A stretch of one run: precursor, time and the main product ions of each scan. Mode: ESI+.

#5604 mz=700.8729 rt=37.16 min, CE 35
337.2906 <9> | 371.9648 <23> | 444.8803 <10> | 472.2159 <26> | 507.5898 <35> | 524.5081 <11> | 555.2242 <62> | 563.7559 <49> | 566.7978 <26> | 586.5889 <31> | 587.4490 <15> | 596.6664 <43> | 606.3517 <46> | 614.5085 <53> | 619.8771 <20> | 636.9424 <35> | 638.8808 <18> | 646.9929 <9> | 653.7770 <38> | 654.7722 <100> | 659.9163 <25> | 665.6754 <14> | 670.8202 <70> | 675.8746 <11> | 678.5046 <63> | 681.2135 <59> | 681.8688 <35> | 682.5793 <15>

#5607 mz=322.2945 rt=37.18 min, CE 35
155.9574 <9> | 212.1208 <13> | 223.0955 <6> | 234.9025 <9> | 240.7702 <6> | 249.1726 <18> | 265.2903 <10> | 266.1254 <7> | 268.1980 <100> | 275.0645 <25> | 275.9022 <15> | 276.8951 <57> | 278.1693 <11> | 280.0682 <33> | 280.9854 <52> | 282.0267 <34> | 284.9193 <7> | 285.6853 <6> | 290.2348 <6> | 298.1172 <5> | 303.1041 <25> | 303.7523 <19> | 305.2613 <25> | 306.3329 <9> | 307.2437 <8> | 308.0349 <6> | 311.1021 <6> | 312.1335 <5>

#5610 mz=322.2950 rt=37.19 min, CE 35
129.0483 <9> | 158.8413 <16> | 190.8790 <37> | 195.0730 <12> | 235.1144 <13> | 249.0887 <25> | 258.0814 <10> | 265.3092 <18> | 266.3137 <29> | 268.3123 <59> | 274.9876 <39> | 276.2198 <93> | 277.1205 <100> | 281.3169 <49> | 282.2141 <46> | 286.3064 <13> | 287.2778 <45> | 292.3115 <35> | 293.0759 <11> | 293.9186 <10> | 295.7158 <35> | 297.7954 <35> | 301.2160 <19> | 303.1190 <72> | 304.1412 <94> | 304.8634 <66> | 307.2574 <56> | 308.2473 <10>

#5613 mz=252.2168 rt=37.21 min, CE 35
207.0627 <100> | 208.1873 <9> | 210.9702 <6>

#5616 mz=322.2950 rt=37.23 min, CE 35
125.0283 <6> | 149.0029 <17> | 209.0180 <10> | 216.9081 <9> | 241.1602 <7> | 247.2209 <6> | 249.0504 <25> | 250.0772 <11> | 255.0057 <8> | 262.9987 <7> | 268.2318 <32> | 275.0905 <51> | 277.0963 <100> | 279.2373 <15> | 280.0864 <14> | 281.0518 <34> | 281.9772 <36> | 285.0188 <9> | 287.0192 <30> | 290.1666 <7> | 293.0475 <14> | 299.2632 <11> | 299.8905 <6> | 303.1592 <62> | 304.2888 <26> | 305.2077 <40> | 306.0504 <11> | 307.1388 <33>

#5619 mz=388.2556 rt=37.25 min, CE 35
371.0921 <100> | 372.2437 <16>

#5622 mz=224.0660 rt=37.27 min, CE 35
207.0748 <100>

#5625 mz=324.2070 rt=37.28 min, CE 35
212.1768 <5> | 268.1512 <100> | 269.0825 <18> | 279.0762 <6> | 282.7319 <7>

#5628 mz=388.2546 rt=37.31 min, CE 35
371.1721 <100> | 372.2493 <15>

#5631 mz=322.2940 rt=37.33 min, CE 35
124.9758 <14> | 149.0839 <21> | 191.0522 <16> | 205.0615 <13> | 209.1400 <11> | 218.9689 <11> | 221.1036 <13> | 249.2863 <25> | 259.2509 <20> | 261.0516 <12> | 265.0609 <14> | 268.2413 <75> | 275.2867 <42> | 276.0600 <59> | 277.1065 <100> | 279.2340 <48> | 279.9995 <45> | 280.9291 <36> | 281.9506 <47> | 285.2660 <21> | 287.1006 <19> | 299.1509 <20> | 300.7948 <37> | 303.1894 <70> | 304.1155 <30> | 305.0652 <41> | 308.2360 <19> | 311.8120 <17>

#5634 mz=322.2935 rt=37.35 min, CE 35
149.1388 <22> | 156.0442 <13> | 202.7768 <8> | 209.0114 <8> | 221.1181 <8> | 238.8824 <17> | 241.1619 <20> | 249.2885 <33> | 252.2298 <22> | 255.0569 <8> | 262.0317 <9> | 263.0764 <10> | 265.2749 <21> | 268.2279 <73> | 274.9539 <54> | 280.0663 <97> | 281.0046 <64> | 282.0253 <38> | 285.0576 <20> | 287.0171 <59> | 297.7052 <9> | 299.9038 <20> | 303.1253 <83> | 304.1299 <15> | 305.0464 <100> | 306.0488 <21> | 307.2650 <22> | 314.1584 <9>

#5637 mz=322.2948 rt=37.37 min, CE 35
147.9505 <19> | 154.0299 <13> | 156.1248 <30> | 191.0479 <13> | 201.1760 <14> | 207.2419 <15> | 211.8489 <14> | 216.9654 <19> | 224.9483 <20> | 249.1844 <21> | 253.2650 <20> | 258.9210 <20> | 265.0582 <41> | 268.2979 <59> | 275.0118 <64> | 276.0559 <29> | 277.1909 <73> | 280.0292 <98> | 281.0116 <78> | 282.1535 <62> | 285.2316 <24> | 286.8299 <31> | 297.7790 <20> | 303.2982 <100> | 304.3344 <77> | 305.1481 <77> | 307.7908 <14> | 310.7635 <15>

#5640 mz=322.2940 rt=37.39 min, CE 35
149.0318 <25> | 156.0809 <13> | 158.9757 <8> | 209.2242 <12> | 211.9530 <12> | 249.0550 <22> | 252.9447 <7> | 261.0795 <6> | 263.0650 <11> | 265.1773 <19> | 268.2318 <100> | 275.1009 <38> | 276.1044 <30> | 277.1210 <55> | 278.9959 <24> | 279.9468 <52> | 281.0582 <31> | 282.0611 <23> | 287.1662 <34> | 289.2026 <6> | 292.8177 <14> | 295.0721 <12> | 303.2363 <67> | 304.2998 <43> | 305.2074 <38> | 305.9695 <11> | 306.9389 <20> | 313.7460 <13>

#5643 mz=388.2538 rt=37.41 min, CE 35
371.1237 <100> | 372.1575 <18>

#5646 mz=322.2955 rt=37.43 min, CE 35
149.1535 <11> | 156.0578 <7> | 207.2486 <13> | 209.0344 <16> | 212.1753 <12> | 222.0453 <6> | 226.2534 <7> | 229.2102 <18> | 249.2866 <13> | 259.2611 <6> | 261.1887 <8> | 263.2473 <13> | 265.1719 <13> | 268.1913 <100> | 273.1473 <15> | 274.9502 <25> | 276.1200 <8> | 277.0745 <45> | 279.1342 <17> | 279.9720 <38> | 280.8892 <67> | 281.8650 <23> | 285.0475 <21> | 287.2936 <29> | 303.3147 <34> | 304.8705 <93> | 307.0889 <18> | 311.8305 <8>

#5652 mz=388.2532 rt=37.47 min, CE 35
371.1875 <100> | 372.2756 <14>

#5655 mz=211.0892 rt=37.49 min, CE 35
64.0057 <7> | 127.0450 <4> | 142.0481 <10> | 164.8473 <5> | 168.9327 <41> | 170.0705 <12> | 171.0499 <8> | 175.1826 <7> | 183.1007 <5> | 191.1578 <6> | 191.9523 <8> | 193.0847 <100> | 194.0529 <23> | 195.1223 <19>

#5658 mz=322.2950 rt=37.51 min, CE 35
149.0941 <33> | 155.9597 <8> | 190.9120 <29> | 224.0549 <7> | 230.1134 <7> | 247.2579 <6> | 248.8396 <8> | 250.1030 <17> | 253.0117 <7> | 260.9022 <9> | 267.3035 <8> | 268.2343 <20> | 273.2075 <9> | 275.0447 <38> | 275.9746 <20> | 276.9712 <39> | 279.0747 <21> | 279.9536 <26> | 280.9321 <100> | 282.3240 <36> | 283.1637 <8> | 287.2643 <37> | 288.9446 <10> | 293.1860 <18> | 297.8104 <11> | 303.0754 <71> | 304.2751 <32> | 305.1899 <33>

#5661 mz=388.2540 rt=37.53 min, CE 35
371.1221 <100> | 372.1310 <16>

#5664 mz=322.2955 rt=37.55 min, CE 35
148.9332 <16> | 190.8429 <27> | 207.1766 <11> | 208.9045 <12> | 229.2148 <17> | 249.0080 <12> | 251.0823 <12> | 253.0910 <10> | 254.8793 <10> | 259.1344 <12> | 268.2473 <100> | 268.9735 <18> | 274.9684 <64> | 276.2959 <21> | 277.1867 <72> | 279.1363 <24> | 280.1161 <75> | 280.9368 <38> | 281.8722 <58> | 285.1357 <38> | 287.1991 <27> | 292.9376 <13> | 293.9788 <12> | 295.0789 <29> | 300.8773 <10> | 303.1058 <86> | 305.2654 <90> | 307.2111 <12>

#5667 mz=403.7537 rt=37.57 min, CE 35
171.0785 <23> | 195.1487 <100> | 268.9176 <21> | 274.9872 <18> | 298.7152 <22> | 303.2879 <18> | 307.1812 <24> | 308.9991 <17> | 318.7788 <18> | 322.9805 <28> | 329.0513 <40> | 331.2365 <17> | 336.8155 <38> | 350.9252 <21> | 356.2862 <62> | 357.1790 <77> | 357.9708 <22> | 358.9817 <61> | 362.0845 <31> | 362.7882 <64> | 367.2115 <42> | 376.1411 <18> | 382.2227 <21> | 385.2773 <51> | 386.2651 <32> | 387.1319 <41> | 389.1811 <28> | 393.8131 <39>

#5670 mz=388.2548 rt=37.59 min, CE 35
371.1480 <100> | 372.1784 <17>

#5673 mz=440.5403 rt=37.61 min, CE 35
247.1434 <10> | 268.9819 <19> | 291.3425 <11> | 304.8711 <14> | 308.1339 <20> | 324.8321 <10> | 341.2471 <8> | 342.8862 <18> | 351.8955 <8> | 354.9547 <8> | 356.2209 <12> | 365.1397 <13> | 367.1714 <13> | 374.2482 <20> | 376.1259 <13> | 381.0587 <11> | 394.1781 <46> | 395.0047 <100> | 396.0593 <22> | 398.9011 <28> | 399.8708 <11> | 405.0986 <38> | 416.9863 <22> | 419.8910 <15> | 421.2477 <10> | 422.1346 <23> | 424.2026 <8> | 425.0076 <11>

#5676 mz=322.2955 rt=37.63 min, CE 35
148.9941 <33> | 209.1948 <9> | 229.1765 <9> | 240.1751 <21> | 241.1793 <30> | 247.0375 <9> | 248.8402 <27> | 252.1537 <9> | 268.1638 <54> | 275.2742 <11> | 277.0496 <73> | 279.9883 <16> | 280.9256 <100> | 282.0878 <39> | 286.2159 <14> | 287.0929 <55> | 293.6766 <26> | 295.2849 <9> | 297.7078 <33> | 300.0392 <16> | 303.0525 <74> | 303.9029 <18> | 305.0470 <39> | 305.8434 <12> | 306.9639 <13> | 308.7873 <9> | 312.3112 <29> | 312.9533 <17>

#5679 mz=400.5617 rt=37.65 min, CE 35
230.1807 <9> | 240.2543 <4> | 243.2205 <17> | 247.0132 <12> | 264.9378 <9> | 275.2665 <7> | 285.1648 <9> | 286.9041 <5> | 300.0529 <8> | 307.1980 <19> | 315.3319 <5> | 318.9572 <5> | 320.7682 <7> | 327.1285 <5> | 333.0518 <22> | 336.9962 <12> | 337.9534 <9> | 340.9519 <5> | 353.1839 <8> | 355.0686 <100> | 359.0171 <33> | 359.8180 <17> | 367.7287 <8> | 381.0182 <39> | 382.0815 <7> | 382.8722 <38> | 384.1697 <32> | 391.2139 <8>

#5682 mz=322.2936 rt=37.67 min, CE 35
156.1311 <17> | 157.1350 <16> | 191.0578 <14> | 194.0143 <11> | 205.0889 <13> | 208.9693 <14> | 228.9922 <11> | 232.9164 <11> | 249.2675 <48> | 261.9647 <11> | 263.1541 <41> | 266.0326 <15> | 268.3001 <91> | 269.1758 <20> | 275.1136 <51> | 276.1534 <52> | 277.1885 <100> | 279.7770 <54> | 280.9796 <75> | 281.9962 <43> | 287.3398 <40> | 291.2228 <14> | 294.8518 <17> | 301.7065 <27> | 303.2312 <82> | 304.0999 <31> | 305.1133 <40> | 306.9753 <16>

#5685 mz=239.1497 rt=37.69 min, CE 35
88.9832 <4> | 133.1123 <13> | 195.0397 <100>

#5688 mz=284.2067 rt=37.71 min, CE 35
239.1081 <100> | 240.1441 <11>

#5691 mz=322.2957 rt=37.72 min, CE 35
149.1343 <14> | 156.0443 <10> | 205.0338 <7> | 207.0831 <6> | 220.9935 <17> | 227.0314 <7> | 235.2618 <7> | 247.1414 <7> | 248.8831 <17> | 250.0251 <8> | 252.9269 <8> | 265.2121 <9> | 268.1641 <45> | 274.9123 <38> | 275.9495 <28> | 277.0860 <100> | 279.3229 <35> | 280.0014 <12> | 281.0449 <32> | 282.3056 <34> | 287.0956 <17> | 297.0157 <9> | 297.7594 <14> | 302.6991 <26> | 304.1130 <37> | 305.1324 <72> | 307.0260 <21> | 313.3677 <14>

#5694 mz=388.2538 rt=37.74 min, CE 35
371.1439 <100> | 372.1515 <17>

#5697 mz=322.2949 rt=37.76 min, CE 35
100.9456 <7> | 147.1827 <7> | 204.9613 <8> | 209.0919 <14> | 240.9720 <10> | 244.8884 <11> | 246.9652 <10> | 249.0017 <14> | 250.0968 <10> | 261.1199 <11> | 268.2930 <21> | 274.8729 <29> | 276.2034 <13> | 277.1839 <100> | 279.0015 <12> | 279.8152 <21> | 280.9609 <55> | 282.0470 <9> | 287.0443 <19> | 296.8356 <8> | 299.2869 <9> | 299.9282 <8> | 302.0144 <8> | 303.0866 <69> | 304.2048 <20> | 305.0472 <40> | 306.0630 <7> | 307.1259 <15>

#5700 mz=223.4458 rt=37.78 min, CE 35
207.0976 <100>

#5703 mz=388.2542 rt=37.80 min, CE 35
371.1521 <100> | 372.1788 <12>

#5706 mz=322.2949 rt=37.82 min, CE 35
106.9861 <6> | 149.1319 <13> | 166.8969 <10> | 190.8851 <12> | 204.9050 <10> | 220.9974 <7> | 225.9009 <5> | 234.1896 <5> | 237.0378 <8> | 238.2218 <10> | 250.8792 <18> | 255.0916 <6> | 257.9726 <6> | 262.0052 <12> | 263.3289 <11> | 273.7665 <8> | 274.9791 <5> | 276.1459 <24> | 276.9670 <100> | 279.8440 <44> | 280.9429 <21> | 282.0374 <69> | 287.2264 <23> | 293.1021 <8> | 303.0760 <58> | 304.0928 <38> | 305.1460 <64> | 307.1922 <29>

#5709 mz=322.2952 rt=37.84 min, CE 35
148.9581 <24> | 156.1439 <24> | 190.8037 <18> | 209.0940 <18> | 218.1420 <7> | 249.1734 <22> | 251.0231 <15> | 261.1909 <8> | 263.1686 <17> | 265.1506 <12> | 266.2144 <13> | 268.3008 <37> | 269.2269 <17> | 275.0366 <21> | 277.0605 <100> | 278.8895 <21> | 279.9781 <70> | 281.0331 <74> | 282.1599 <74> | 287.1418 <30> | 298.7223 <8> | 303.2615 <53> | 304.2548 <51> | 305.1369 <80> | 306.1834 <29> | 307.0534 <13> | 308.9581 <12> | 317.0408 <10>

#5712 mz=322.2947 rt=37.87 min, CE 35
149.1279 <22> | 191.1421 <13> | 208.8598 <4> | 236.9697 <5> | 249.1428 <5> | 251.2144 <9> | 261.9177 <5> | 262.9310 <15> | 266.2203 <7> | 267.2842 <12> | 268.2545 <100> | 274.9548 <29> | 276.1099 <11> | 277.0968 <72> | 278.0969 <6> | 279.2269 <19> | 280.0834 <23> | 281.0294 <30> | 282.2469 <7> | 284.8293 <7> | 287.0612 <15> | 293.2031 <9> | 297.9636 <6> | 302.0581 <6> | 303.1227 <71> | 304.1484 <27> | 305.1916 <52> | 308.2404 <7>

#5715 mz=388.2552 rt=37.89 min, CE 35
371.1364 <100> | 372.1616 <12>

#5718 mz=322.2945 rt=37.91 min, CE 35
124.9465 <8> | 159.1003 <12> | 164.9025 <10> | 190.9254 <22> | 209.0309 <10> | 212.1706 <8> | 221.0303 <9> | 233.0130 <9> | 247.0597 <9> | 249.1653 <38> | 261.1010 <9> | 262.9465 <15> | 266.0747 <17> | 268.2469 <55> | 275.1125 <74> | 275.9152 <35> | 276.9453 <98> | 279.8964 <72> | 280.9807 <99> | 282.1613 <70> | 285.0887 <14> | 286.9362 <32> | 296.1309 <11> | 297.9155 <10> | 298.8708 <10> | 303.1041 <100> | 304.2499 <21> | 305.1347 <41>

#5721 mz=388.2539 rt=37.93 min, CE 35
371.1521 <100> | 372.2846 <14>

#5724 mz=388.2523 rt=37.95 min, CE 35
371.2156 <100> | 372.2129 <14>

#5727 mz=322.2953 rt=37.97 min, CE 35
107.9433 <9> | 149.0372 <25> | 173.0000 <9> | 190.8977 <18> | 205.0022 <10> | 209.2012 <15> | 212.0688 <8> | 216.9456 <13> | 225.1935 <10> | 230.1355 <8> | 232.9778 <12> | 240.0696 <8> | 251.1749 <9> | 258.1373 <19> | 258.9341 <8> | 268.2823 <100> | 275.1805 <19> | 276.9359 <76> | 279.0067 <17> | 279.8737 <34> | 280.8249 <71> | 282.0440 <43> | 287.0893 <15> | 295.2429 <12> | 302.1690 <22> | 303.0799 <99> | 303.9717 <13> | 304.9518 <21>

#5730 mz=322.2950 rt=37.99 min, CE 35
156.1555 <5> | 173.1390 <11> | 186.1215 <8> | 191.1752 <12> | 205.0005 <8> | 211.9673 <8> | 217.2523 <7> | 249.0979 <12> | 252.9562 <12> | 262.9617 <8> | 265.0778 <8> | 266.2304 <5> | 266.9815 <4> | 268.1493 <100> | 273.2110 <6> | 275.1086 <19> | 277.0469 <58> | 280.0929 <59> | 281.0132 <40> | 281.9259 <33> | 287.1205 <52> | 295.0006 <7> | 301.8354 <28> | 303.0796 <61> | 304.1913 <11> | 305.0648 <31> | 306.7000 <11> | 312.9432 <9>

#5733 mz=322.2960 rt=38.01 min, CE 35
130.1738 <6> | 149.1452 <21> | 156.0128 <14> | 205.2556 <14> | 208.2502 <8> | 209.2401 <7> | 237.1317 <8> | 239.2979 <10> | 248.2329 <9> | 249.1008 <16> | 250.0456 <10> | 255.9265 <11> | 265.0380 <8> | 268.2906 <100> | 275.1534 <53> | 275.9371 <36> | 277.1184 <73> | 278.2351 <13> | 280.0793 <33> | 280.9149 <52> | 282.1083 <34> | 287.0803 <26> | 287.9511 <6> | 292.9371 <18> | 298.7818 <8> | 303.1136 <64> | 304.3077 <17> | 305.1604 <34>

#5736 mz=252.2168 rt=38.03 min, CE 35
207.0958 <100> | 208.1335 <10>

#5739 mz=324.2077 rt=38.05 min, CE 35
212.1445 <4> | 268.1736 <100> | 269.1693 <15> | 279.1053 <6>

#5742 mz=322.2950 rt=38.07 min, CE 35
112.8849 <9> | 148.9643 <14> | 156.0382 <13> | 191.0002 <29> | 209.0595 <13> | 249.0598 <12> | 252.8671 <9> | 264.9213 <11> | 265.9818 <17> | 268.3024 <33> | 275.0563 <13> | 276.2449 <17> | 277.0566 <100> | 278.0148 <12> | 280.3362 <46> | 281.0012 <63> | 282.2316 <31> | 282.8931 <7> | 285.3196 <32> | 287.0985 <61> | 297.0474 <16> | 299.0546 <10> | 299.8223 <9> | 303.1458 <88> | 304.0118 <44> | 305.1259 <44> | 306.0030 <14> | 314.0908 <18>

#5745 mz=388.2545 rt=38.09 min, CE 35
371.1472 <100> | 372.1439 <14>

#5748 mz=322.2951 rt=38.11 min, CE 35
149.0378 <18> | 149.8157 <6> | 163.0981 <6> | 190.9608 <39> | 241.2492 <14> | 249.0334 <13> | 253.9643 <6> | 255.0709 <5> | 265.2286 <9> | 268.1193 <100> | 275.1980 <56> | 275.9157 <10> | 277.1705 <64> | 278.1805 <13> | 279.7988 <65> | 280.8419 <77> | 282.0278 <41> | 282.7960 <5> | 285.9684 <21> | 286.8101 <7> | 293.8425 <11> | 303.2986 <98> | 304.3337 <10> | 305.1146 <52> | 306.2585 <5> | 307.1402 <6> | 312.2411 <30> | 313.1936 <11>

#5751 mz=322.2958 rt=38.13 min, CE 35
149.0263 <15> | 176.8665 <9> | 190.9404 <23> | 211.1585 <11> | 237.2263 <11> | 249.0442 <16> | 250.1153 <9> | 254.8887 <11> | 259.1439 <12> | 261.2207 <20> | 263.2197 <10> | 264.1178 <14> | 268.2174 <81> | 274.9405 <17> | 275.8759 <14> | 277.1871 <59> | 280.0687 <16> | 280.9752 <42> | 281.9884 <28> | 283.7539 <10> | 287.1233 <16> | 297.3394 <24> | 300.1553 <23> | 303.0535 <100> | 304.3169 <19> | 305.1253 <48> | 306.1100 <14> | 310.0466 <10>

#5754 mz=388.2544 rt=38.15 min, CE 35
371.1613 <100> | 372.2262 <18>

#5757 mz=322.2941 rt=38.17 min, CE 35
149.0697 <27> | 208.9505 <7> | 212.2222 <10> | 232.7466 <10> | 249.1948 <25> | 253.0098 <20> | 255.0630 <8> | 260.1927 <9> | 261.1086 <7> | 263.0489 <12> | 266.1416 <10> | 268.2725 <100> | 275.2350 <25> | 277.1802 <67> | 278.3106 <16> | 279.2661 <15> | 279.9916 <51> | 281.0912 <55> | 282.1059 <27> | 285.0150 <22> | 287.1813 <24> | 294.3033 <7> | 298.7001 <7> | 302.3589 <11> | 303.3320 <56> | 304.1982 <37> | 305.0912 <40> | 307.0203 <9>

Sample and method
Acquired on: LTQ-FT (Thermo Fisher Scientific)
This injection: blank or medium control
Data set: Lotus japonicus flower metabolite analysis
